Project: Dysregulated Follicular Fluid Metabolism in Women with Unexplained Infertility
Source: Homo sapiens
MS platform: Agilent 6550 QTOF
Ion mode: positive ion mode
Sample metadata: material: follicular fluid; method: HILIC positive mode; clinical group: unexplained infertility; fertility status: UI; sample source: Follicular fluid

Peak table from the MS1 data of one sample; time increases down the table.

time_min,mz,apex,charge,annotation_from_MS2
11.39,255.1328,7.8e4,-,
11.39,303.1029,7.4e4,1,
11.39,363.0877,6.8e4,1,
11.39,323.0952,3.8e4,1,
11.39,379.0608,2.9e4,-,
11.39,319.0774,2.2e4,1,
11.39,233.1122,2.2e4,-,
11.45,188.0899,2.3e4,-,
11.52,254.0640,2.1e4,-,
11.57,289.0880,6.5e4,1,
11.57,140.0330,4.9e4,1,
11.70,286.1269,6.3e4,1,
11.75,130.0484,3.8e4,1,
11.75,186.0852,2.1e4,-,
11.75,168.0639,1.9e4,-,
11.94,427.1542,3.2e4,1,
11.94,137.0583,2.4e4,1,
11.94,197.0462,2.3e4,-,
12.13,220.1164,9.1e4,1,C9H18NO5+
12.18,374.1392,3.6e4,-,
12.18,390.1133,1.9e4,-,
12.25,184.0714,6.7e4,1,
12.25,249.0746,6.6e4,-,
12.25,414.1227,2.4e4,1,
12.25,216.1213,2.3e4,-,
12.31,319.0976,2.5e4,1,
12.31,154.0484,2.1e4,-,
12.36,275.0722,4.9e4,-,
12.43,314.0826,1.2e5,1,
12.43,360.1242,6.8e4,-,
12.43,274.0901,6.1e4,-,
12.43,330.0561,4.5e4,1,
12.43,238.0689,4.2e4,1,
12.43,376.0980,3.3e4,1,
12.43,256.0798,2.5e4,-,
12.43,405.1338,2.2e4,-,
12.61,164.0690,2.6e4,1,
12.61,351.0699,2.4e4,-,
12.67,285.1067,9.8e4,1,
12.72,218.1010,3.7e5,1,C9H16NO5+
